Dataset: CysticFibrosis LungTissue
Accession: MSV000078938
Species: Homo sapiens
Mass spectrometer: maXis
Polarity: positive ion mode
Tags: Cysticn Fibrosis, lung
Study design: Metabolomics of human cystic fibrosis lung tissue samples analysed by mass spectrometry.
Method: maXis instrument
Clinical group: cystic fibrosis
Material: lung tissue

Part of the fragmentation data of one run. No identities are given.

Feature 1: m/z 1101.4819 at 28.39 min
1101.4725; 190 | 924.8792; 243 | 748.2991; 636 | 747.7875; 181 | 747.2813; 855 | 571.1699; 156 | 570.1557; 352 | 569.1479; 993 | 552.1405; 267 | 551.1361; 469 | 509.1355; 330 | 482.1455; 164 | 481.1319; 292 | 479.1208; 329 | 454.1582; 164 | 453.1449; 352 | 439.1248; 157 | 411.1340; 148 | 404.1280; 160 | 403.1270; 227 | 402.1243; 777 | 395.1219; 196 | 393.1208; 999 | 391.0192; 586 | 373.0097; 267 | 371.0672; 188 | 354.9836; 141 | 348.9990; 139 | 331.9999; 155 | 330.9987; 590 | 310.9988; 152 | 303.0032; 188 | 300.9820; 151 | 275.0064; 191 | 232.9948; 179 | 214.9863; 137

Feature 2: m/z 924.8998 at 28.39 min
923.1607; 38 | 923.0141; 313 | 922.0096; 999 | 921.7565; 34 | 748.2936; 46 | 747.7842; 74 | 747.2955; 108 | 571.2174; 62 | 570.7109; 85 | 570.1996; 119 | 481.1432; 37 | 403.1193; 79 | 402.1299; 170 | 393.1225; 112 | 384.1119; 35 | 341.1225; 39 | 322.0602; 39 | 313.0632; 43 | 304.0612; 40

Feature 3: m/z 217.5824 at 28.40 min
216.0750; 87 | 215.0757; 999 | 206.0692; 606 | 203.9029; 89 | 203.0399; 89 | 201.0594; 137 | 198.0624; 172 | 197.8031; 90 | 197.0647; 427 | 194.0547; 95 | 193.0258; 89 | 192.0135; 86 | 185.0323; 86 | 184.0807; 125 | 179.0605; 99 | 178.1387; 121 | 175.0708; 154 | 171.0723; 87 | 168.0641; 149 | 166.0712; 90 | 163.1181; 127 | 162.0614; 89 | 154.0767; 84 | 149.0966; 111 | 135.0843; 109 | 133.1002; 103 | 131.0876; 86 | 119.0907; 112 | 117.0514; 92 | 114.9714; 112 | 110.9760; 176 | 108.9671; 159 | 105.0733; 149 | 104.0226; 84 | 98.9741; 117 | 95.0493; 133

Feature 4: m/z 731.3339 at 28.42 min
462.1662; 54 | 397.1270; 60 | 393.1196; 60 | 378.1622; 155 | 377.1574; 999 | 376.1506; 69 | 375.6576; 88 | 375.1548; 214 | 375.0988; 59 | 374.1490; 527 | 373.1007; 161 | 365.1440; 71 | 356.1365; 56 | 294.0806; 106 | 285.0813; 420 | 284.0323; 57 | 277.0742; 87 | 276.0739; 109 | 267.0731; 93 | 264.0723; 53 | 264.0487; 57 | 243.0274; 71 | 232.9961; 53 | 215.0763; 112 | 214.9837; 90 | 206.0712; 91 | 199.0223; 364 | 196.0118; 146 | 184.0043; 57 | 178.0049; 101 | 177.1306; 92 | 175.0049; 89 | 173.0124; 61 | 169.0062; 63 | 157.0036; 63 | 141.0182; 83

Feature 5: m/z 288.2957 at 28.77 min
274.9213; 350 | 273.1539; 500 | 258.0026; 516 | 250.9135; 375 | 250.2666; 516 | 249.8997; 350 | 244.9266; 749 | 239.8907; 500 | 235.9106; 915 | 228.9223; 558 | 222.9223; 408 | 219.9218; 341 | 206.8922; 316 | 204.9029; 441 | 198.9275; 358 | 187.9228; 541 | 106.0847; 999

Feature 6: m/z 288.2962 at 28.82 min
282.0375; 118 | 272.8955; 162 | 270.8850; 109 | 270.2769; 78 | 267.2490; 111 | 255.8836; 109 | 251.9250; 109 | 250.9075; 130 | 249.8997; 196 | 244.9345; 130 | 241.7574; 109 | 238.9542; 122 | 234.9494; 97 | 226.9306; 112 | 222.8885; 72 | 212.9437; 126 | 209.9200; 111 | 198.9411; 107 | 193.9441; 88 | 188.8971; 122 | 181.9750; 116 | 107.0863; 74 | 106.0864; 999 | 95.9047; 109

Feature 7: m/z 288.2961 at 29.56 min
272.2725; 86 | 271.2827; 87 | 270.2811; 999 | 256.2045; 66 | 254.8634; 82 | 252.9337; 54 | 251.8414; 64 | 247.0773; 49 | 245.2718; 42 | 244.9370; 81 | 244.8971; 53 | 244.2623; 213 | 243.2431; 65 | 240.9176; 43 | 233.8994; 76 | 226.9358; 93 | 210.8770; 86 | 206.8940; 56 | 202.9452; 57 | 198.9279; 50 | 185.9105; 84 | 165.8422; 70 | 158.9265; 66 | 106.0873; 498 | 103.0962; 56 | 102.0907; 412 | 88.0732; 46

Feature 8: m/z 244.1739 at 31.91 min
240.0753; 149 | 239.9254; 193 | 230.9292; 100 | 222.9139; 239 | 221.9247; 134 | 213.9193; 139 | 212.9159; 115 | 209.9513; 149 | 203.9096; 161 | 194.9031; 242 | 185.9018; 298 | 185.0097; 169 | 177.8973; 144 | 176.8981; 129 | 173.0887; 222 | 172.0778; 635 | 160.0771; 195 | 159.0689; 999 | 158.0630; 151 | 130.0642; 107

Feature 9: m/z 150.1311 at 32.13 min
150.1273; 858 | 136.1056; 162 | 135.1036; 999 | 134.9437; 116 | 134.0949; 181 | 130.0157; 43 | 125.9755; 48 | 124.9715; 94 | 120.0802; 184 | 116.9313; 108 | 112.0081; 35 | 105.0523; 46 | 80.1084; 59

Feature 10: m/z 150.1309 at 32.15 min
150.1272; 799 | 143.9795; 56 | 136.1112; 51 | 135.1040; 999 | 134.9384; 71 | 134.0950; 285 | 130.0078; 37 | 128.0244; 37 | 122.0939; 52 | 121.0910; 55 | 120.0777; 165 | 119.0729; 46 | 117.0578; 58 | 116.9325; 52

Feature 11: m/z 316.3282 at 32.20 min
313.2409; 84 | 304.8914; 78 | 298.3039; 84 | 297.8918; 111 | 296.9218; 84 | 296.2439; 78 | 295.9167; 99 | 294.9072; 84 | 290.9012; 68 | 278.9038; 61 | 277.9044; 86 | 273.8865; 59 | 272.9005; 61 | 263.9176; 89 | 259.9031; 76 | 255.8796; 126 | 250.0050; 89 | 249.9060; 59 | 230.9214; 68 | 204.8743; 78 | 201.8073; 84 | 194.9203; 81 | 194.2263; 89 | 170.0025; 86 | 106.0863; 999

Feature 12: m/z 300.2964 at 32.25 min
284.2788; 45 | 283.2827; 198 | 282.2795; 999 | 264.2666; 61 | 262.2547; 32 | 253.2636; 51 | 252.2695; 120 | 194.9062; 36 | 91.0552; 38

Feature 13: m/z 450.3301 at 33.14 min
433.3255; 91 | 433.2971; 121 | 432.8771; 79 | 432.3614; 72 | 432.3093; 172 | 415.8644; 48 | 415.3031; 337 | 414.8497; 75 | 414.3660; 79 | 414.2997; 999 | 402.4008; 76 | 396.3064; 61 | 394.8434; 65 | 381.3554; 99 | 339.2647; 127 | 322.2439; 47 | 321.2526; 98 | 293.2301; 71 | 289.9135; 57 | 267.2026; 74 | 258.1904; 60 | 257.1978; 81 | 244.1799; 66 | 229.1621; 97 | 227.1817; 75 | 215.1778; 68 | 201.1621; 102 | 198.1362; 48 | 190.1560; 55 | 187.1467; 45 | 177.1373; 58 | 175.1591; 62 | 163.1443; 97 | 149.1368; 47 | 146.0935; 58 | 133.0992; 154

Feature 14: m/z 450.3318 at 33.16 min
434.3303; 77 | 433.3074; 168 | 432.3150; 309 | 428.8279; 61 | 420.0906; 62 | 415.3030; 341 | 414.2993; 999 | 411.8596; 61 | 411.4764; 65 | 395.9820; 64 | 378.8477; 66 | 339.2692; 129 | 334.7991; 61 | 321.2524; 114 | 309.0013; 78 | 278.1794; 62 | 255.2042; 103 | 254.2032; 62 | 252.1534; 65 | 229.1984; 55 | 215.1677; 147 | 212.1228; 63 | 211.1503; 116 | 201.1706; 111 | 199.1613; 112 | 189.1235; 78 | 177.1336; 68 | 175.1585; 67 | 163.1062; 105 | 161.1316; 97 | 158.0826; 123 | 156.0643; 57 | 147.1220; 74 | 121.1003; 70 | 119.0829; 56 | 107.0810; 66

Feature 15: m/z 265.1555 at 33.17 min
263.1539; 165 | 260.1373; 234 | 255.1701; 173 | 254.1457; 999 | 253.9370; 176 | 250.7285; 165 | 247.1245; 170 | 245.1382; 679 | 240.9536; 165 | 236.9104; 156 | 236.8759; 191 | 236.1666; 176 | 236.1331; 156 | 232.9361; 179 | 226.9431; 182 | 226.1351; 139 | 221.9225; 196 | 218.0620; 167 | 214.1335; 231 | 208.1344; 167 | 208.1128; 139 | 207.1489; 165 | 186.1035; 139 | 173.1430; 188 | 168.0459; 167 | 159.1067; 219 | 157.0914; 196 | 149.1272; 263 | 145.8437; 193 | 131.9970; 318 | 113.9873; 433 | 107.0813; 136

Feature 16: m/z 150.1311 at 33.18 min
148.1215; 46 | 136.1080; 55 | 135.1044; 999 | 134.9399; 88 | 134.0967; 356 | 133.9804; 52 | 122.0928; 32 | 121.0852; 49 | 120.0793; 51 | 117.9997; 51 | 116.9286; 84 | 81.9571; 56 | 56.0312; 46

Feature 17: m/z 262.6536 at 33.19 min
261.1357; 281 | 254.1428; 999 | 245.1384; 999 | 244.9296; 219 | 233.1335; 320 | 231.8785; 399 | 228.9163; 292 | 226.9320; 674 | 219.9421; 488 | 214.1304; 359 | 211.9608; 342 | 202.1210; 359 | 198.9645; 533 | 194.1156; 326 | 190.8856; 354 | 131.9940; 258 | 121.1027; 303 | 120.0842; 331 | 119.0846; 314 | 113.9864; 842 | 108.0975; 253

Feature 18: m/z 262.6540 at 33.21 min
260.9217; 319 | 260.1392; 234 | 254.2152; 260 | 254.1418; 999 | 252.1506; 324 | 245.1361; 935 | 244.9322; 335 | 244.7623; 260 | 242.9082; 303 | 240.1091; 324 | 239.9349; 298 | 236.1359; 345 | 235.8025; 207 | 230.9303; 579 | 222.9361; 330 | 221.9236; 234 | 207.9104; 255 | 201.1572; 255 | 148.0030; 330 | 131.9881; 563 | 121.1024; 324 | 113.9841; 659 | 107.0863; 202

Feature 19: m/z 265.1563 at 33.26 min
257.1912; 415 | 254.1493; 775 | 248.9465; 394 | 246.8883; 326 | 245.1400; 999 | 244.8076; 455 | 244.7278; 380 | 242.9318; 394 | 239.9254; 292 | 236.1269; 374 | 230.9349; 380 | 226.9285; 292 | 221.9281; 428 | 220.9319; 360 | 213.1677; 258 | 211.9604; 421 | 208.1201; 380 | 203.1820; 489 | 192.9646; 435 | 186.0949; 279 | 180.9467; 394 | 175.1520; 299 | 172.0823; 415 | 166.0441; 415 | 113.9875; 612

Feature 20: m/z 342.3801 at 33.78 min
338.8708; 596 | 338.0004; 596 | 329.8700; 576 | 322.3893; 576 | 314.7379; 710 | 312.8777; 490 | 310.8932; 500 | 299.9073; 547 | 297.9228; 663 | 297.8814; 403 | 293.8640; 692 | 280.9105; 797 | 275.9036; 624 | 268.8755; 403 | 257.8422; 567 | 253.9369; 653 | 225.8423; 557 | 194.9056; 557 | 193.1167; 999 | 186.2166; 576

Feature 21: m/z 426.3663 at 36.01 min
424.3130; 593 | 395.9186; 483 | 385.8409; 584 | 381.3825; 483 | 380.8703; 432 | 378.8410; 500 | 367.2813; 999 | 366.8656; 466 | 365.8757; 525 | 361.3436; 491 | 359.8499; 483 | 358.8763; 483 | 358.1723; 542 | 354.2139; 593 | 352.8794; 550 | 346.8835; 466 | 336.3286; 491 | 330.8818; 483 | 329.8880; 652 | 320.8764; 533 | 319.8681; 779 | 311.8630; 491 | 302.8493; 406 | 299.9095; 500 | 293.8704; 406 | 284.8863; 542 | 283.8993; 500 | 282.8668; 567 | 280.9125; 542 | 273.8535; 508 | 237.9388; 491 | 214.1748; 483 | 184.0747; 466 | 144.1000; 627 | 121.0938; 652 | 98.1032; 491

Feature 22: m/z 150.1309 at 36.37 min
150.1275; 589 | 138.9539; 31 | 136.1082; 73 | 135.1058; 999 | 134.9408; 59 | 134.0961; 229 | 121.0877; 89 | 120.0837; 87 | 116.9301; 43 | 107.0754; 63 | 106.9649; 35

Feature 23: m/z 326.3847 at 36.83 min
310.8949; 97 | 308.8721; 97 | 300.8641; 114 | 297.8818; 109 | 290.2420; 97 | 283.9249; 85 | 282.8851; 74 | 278.8893; 77 | 272.8937; 65 | 269.9350; 83 | 260.9150; 154 | 258.9033; 106 | 238.9212; 91 | 232.9028; 111 | 227.8746; 62 | 223.8986; 103 | 188.2162; 79 | 187.2250; 272 | 186.2210; 999 | 185.2168; 68 | 184.2155; 125

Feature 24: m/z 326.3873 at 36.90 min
187.2258; 149 | 186.2233; 999 | 184.2069; 87

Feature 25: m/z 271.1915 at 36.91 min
271.1885; 708 | 250.9408; 169 | 249.9137; 248 | 234.9409; 213 | 224.9021; 248 | 221.9260; 230 | 212.1059; 200 | 202.1067; 252 | 198.0982; 235 | 194.9084; 421 | 190.9403; 248 | 187.0987; 352 | 186.0898; 395 | 185.0823; 999 | 184.0760; 982 | 174.9526; 256 | 173.0827; 248 | 172.0784; 469 | 168.0713; 252 | 160.1138; 295 | 160.0725; 169 | 159.0683; 200 | 128.9542; 269

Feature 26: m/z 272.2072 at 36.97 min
270.3214; 140 | 270.2402; 172 | 270.1823; 999 | 269.9221; 245 | 268.1554; 119 | 262.9168; 128 | 260.9091; 138 | 252.9030; 113 | 251.9153; 128 | 242.9046; 239 | 233.8966; 147 | 232.9299; 218 | 230.9342; 149 | 224.8901; 119 | 214.9195; 82 | 212.9114; 94 | 207.8847; 126 | 205.9002; 119 | 194.9106; 86 | 190.9406; 86 | 187.0849; 132 | 186.0846; 285 | 185.0812; 442 | 184.0775; 900 | 174.0977; 88 | 173.0763; 180 | 172.0767; 530 | 168.0818; 195 | 160.0698; 151 | 159.0682; 924 | 150.8167; 124 | 145.0512; 101 | 131.0372; 126 | 130.0666; 109

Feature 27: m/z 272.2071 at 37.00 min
270.1871; 402 | 269.9125; 65 | 262.9171; 255 | 260.9164; 61 | 259.9310; 80 | 253.9116; 80 | 251.9109; 86 | 242.9109; 91 | 233.8963; 77 | 231.9449; 90 | 230.9303; 63 | 220.9572; 87 | 214.9226; 55 | 212.9156; 110 | 205.9117; 86 | 188.0994; 90 | 186.0867; 197 | 185.0844; 273 | 184.0751; 174 | 180.9032; 82 | 177.9605; 82 | 173.0809; 238 | 172.0755; 846 | 168.0778; 70 | 160.0758; 55 | 159.0677; 999 | 158.9260; 122 | 158.0544; 65 | 145.0548; 80 | 141.9706; 87 | 140.9161; 115 | 130.0654; 61

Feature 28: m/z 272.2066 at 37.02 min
270.1902; 168 | 269.9246; 68 | 261.0446; 51 | 256.2487; 54 | 247.2215; 53 | 243.8985; 44 | 234.9456; 122 | 234.8974; 54 | 232.9255; 51 | 230.1712; 51 | 215.8921; 51 | 214.9238; 60 | 209.8100; 53 | 206.8772; 72 | 205.8605; 52 | 198.0982; 42 | 194.9057; 60 | 186.0903; 154 | 185.9057; 53 | 185.0798; 76 | 184.0731; 187 | 182.9332; 56 | 175.0889; 44 | 174.0854; 137 | 173.0824; 114 | 172.9443; 51 | 172.0754; 574 | 162.0791; 51 | 160.0722; 282 | 159.0677; 999 | 158.9296; 54 | 158.0551; 50 | 146.0565; 59 | 145.0565; 88 | 130.0663; 70 | 97.8868; 51

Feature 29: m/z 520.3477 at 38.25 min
517.9590; 34 | 498.4887; 90 | 489.4776; 50 | 488.9286; 34 | 456.8030; 33 | 442.5099; 34 | 427.8314; 33 | 377.8771; 30 | 184.0736; 999 | 170.8382; 40 | 146.0022; 36 | 125.0027; 122

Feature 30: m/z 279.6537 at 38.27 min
276.9150; 309 | 271.1525; 397 | 243.9407; 329 | 242.1010; 314 | 240.1351; 246 | 240.0961; 999 | 239.1002; 372 | 236.9570; 215 | 230.9378; 345 | 229.0233; 324 | 219.9516; 319 | 213.1548; 298 | 212.9241; 225 | 212.9035; 403 | 210.9669; 319 | 185.0797; 366 | 184.0720; 937 | 180.9536; 513 | 171.0227; 298 | 169.0447; 314 | 162.9511; 445 | 136.9223; 450 | 125.0042; 382

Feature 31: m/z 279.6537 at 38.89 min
265.0199; 202 | 260.9159; 153 | 257.9092; 148 | 243.1216; 164 | 241.1084; 278 | 240.0970; 314 | 238.9211; 158 | 236.9339; 228 | 220.9454; 161 | 217.9180; 148 | 200.9467; 166 | 198.9668; 215 | 195.9032; 171 | 194.9629; 179 | 194.9132; 179 | 192.9576; 234 | 184.9309; 158 | 184.0741; 999 | 180.9531; 327 | 166.0660; 164 | 162.9487; 539 | 136.9309; 330 | 133.1061; 150 | 131.0001; 150 | 124.9995; 384 | 112.9905; 841 | 110.9846; 153 | 109.1035; 239 | 104.1086; 511 | 102.9223; 148

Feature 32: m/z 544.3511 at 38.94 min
542.3259; 595 | 526.3259; 107 | 519.9709; 74 | 509.9788; 57 | 507.4949; 68 | 504.8102; 77 | 500.1620; 91 | 498.9939; 114 | 498.4885; 114 | 484.2526; 74 | 484.2349; 98 | 483.2502; 167 | 478.3347; 79 | 476.2543; 84 | 464.1323; 88 | 442.9809; 73 | 428.8883; 102 | 428.8478; 73 | 410.8349; 60 | 404.8695; 79 | 374.8283; 64 | 337.2729; 142 | 292.1521; 82 | 274.9240; 84 | 253.9752; 75 | 213.1057; 85 | 189.0433; 106 | 185.0755; 128 | 184.0733; 999 | 166.0711; 54 | 146.9781; 125 | 125.0009; 172 | 119.0856; 71 | 104.1059; 385

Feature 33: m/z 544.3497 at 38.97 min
542.3243; 453 | 519.9576; 85 | 510.9826; 67 | 510.5126; 85 | 510.0081; 74 | 509.4935; 127 | 507.4980; 175 | 498.9977; 141 | 498.4925; 176 | 495.9651; 119 | 489.9892; 78 | 489.4811; 67 | 485.3216; 91 | 483.2555; 340 | 480.9605; 81 | 480.7861; 85 | 480.4973; 111 | 453.9498; 63 | 432.8393; 83 | 429.8452; 88 | 399.8013; 81 | 392.8107; 130 | 391.1864; 88 | 337.3434; 84 | 337.2781; 157 | 258.0963; 94 | 187.0863; 66 | 185.0800; 130 | 184.0753; 999 | 166.0666; 118 | 157.0996; 88 | 146.9808; 115 | 124.9981; 108 | 104.1047; 550 | 98.9853; 133 | 91.0577; 77

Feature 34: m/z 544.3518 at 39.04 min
542.3200; 85 | 540.9904; 68 | 526.3157; 42 | 516.2633; 66 | 510.5143; 49 | 507.4860; 129 | 503.1352; 64 | 498.9926; 45 | 498.4854; 126 | 489.4665; 51 | 489.4061; 65 | 488.8125; 61 | 486.5690; 75 | 484.2634; 82 | 483.2454; 209 | 480.9738; 46 | 457.7159; 62 | 446.8643; 48 | 428.8377; 42 | 412.8477; 42 | 410.8462; 64 | 258.0973; 70 | 255.9236; 67 | 189.0480; 83 | 185.0768; 55 | 184.0744; 999 | 181.0271; 52 | 146.9855; 52 | 124.9982; 103 | 105.1067; 91 | 104.1080; 108 | 98.9840; 110

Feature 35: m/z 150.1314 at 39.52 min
150.1283; 710 | 148.1096; 36 | 136.1084; 135 | 135.1052; 999 | 134.9970; 37 | 134.0966; 261 | 122.0918; 42 | 121.0864; 58 | 120.0830; 125 | 118.0665; 42 | 116.9316; 41 | 108.0760; 36 | 94.0598; 44 | 92.0500; 39

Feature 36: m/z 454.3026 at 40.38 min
451.8363; 69 | 438.2726; 56 | 437.2775; 263 | 436.2901; 202 | 434.1872; 67 | 429.8072; 72 | 420.8242; 116 | 416.8562; 51 | 410.7707; 71 | 404.7770; 71 | 396.3577; 67 | 394.2431; 46 | 393.2519; 99 | 388.8457; 72 | 369.2238; 70 | 352.3865; 73 | 344.7922; 80 | 333.8493; 64 | 332.8407; 49 | 315.2767; 64 | 314.2755; 263 | 313.3300; 92 | 313.2733; 999 | 283.2915; 97 | 282.2782; 165 | 263.9271; 80 | 239.2413; 52 | 198.0489; 97 | 155.0109; 84 | 136.9396; 69 | 109.1038; 227 | 98.9830; 143 | 96.1012; 54

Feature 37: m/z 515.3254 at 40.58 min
486.2928; 125 | 478.3179; 186 | 468.8715; 113 | 460.2551; 279 | 459.3171; 155 | 459.2504; 999 | 454.2984; 105 | 419.1788; 69 | 388.9040; 98 | 384.8475; 86 | 353.3906; 96 | 349.3993; 98 | 314.2773; 152 | 313.2704; 379 | 313.1929; 68 | 300.1156; 96 | 184.0773; 140 | 180.9602; 64 | 162.9436; 78 | 146.9811; 358 | 104.1067; 360

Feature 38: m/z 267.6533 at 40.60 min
240.0948; 276 | 229.0980; 171 | 223.0035; 212 | 214.9256; 182 | 212.9204; 190 | 210.9672; 196 | 203.1451; 168 | 194.1320; 174 | 192.9582; 201 | 184.0718; 999 | 180.9551; 433 | 172.1603; 171 | 167.0438; 287 | 163.0110; 221 | 162.9468; 455 | 158.0397; 182 | 149.0349; 185 | 139.9381; 166 | 136.9298; 453 | 135.9228; 199 | 130.0231; 273 | 124.9984; 356 | 118.9194; 163 | 112.9914; 718 | 104.1081; 671 | 98.9792; 160

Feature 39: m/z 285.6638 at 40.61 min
277.1552; 782 | 276.7087; 338 | 276.2003; 299 | 271.9185; 275 | 268.2624; 280 | 268.1476; 970 | 267.7800; 536 | 267.7260; 246 | 261.9118; 367 | 260.9156; 232 | 248.9963; 275 | 246.9895; 280 | 242.9259; 294 | 242.8963; 246 | 240.1018; 319 | 240.0300; 222 | 233.8978; 309 | 224.8944; 251 | 224.1014; 555 | 222.0256; 227 | 202.9834; 294 | 192.9566; 319 | 184.0741; 729 | 180.9567; 637 | 163.0144; 434 | 162.9429; 454 | 131.0048; 251 | 112.9866; 999 | 105.0019; 280 | 104.1061; 787

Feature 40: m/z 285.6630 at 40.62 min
277.2391; 111 | 277.1537; 624 | 269.9185; 384 | 268.1503; 411 | 267.9346; 132 | 267.7638; 186 | 267.2901; 141 | 251.9007; 109 | 240.1053; 122 | 236.9787; 148 | 233.9048; 127 | 223.9251; 113 | 222.0224; 139 | 210.9655; 363 | 198.9687; 254 | 193.0034; 113 | 192.9610; 161 | 188.0830; 122 | 185.0826; 186 | 184.0751; 999 | 183.8564; 114 | 180.9542; 270 | 163.0065; 123 | 162.9458; 368 | 158.0389; 193 | 149.0330; 157 | 136.9288; 141 | 131.0016; 247 | 124.9987; 272 | 118.9266; 143 | 112.9922; 570 | 112.0153; 173 | 104.1279; 125 | 104.1065; 517
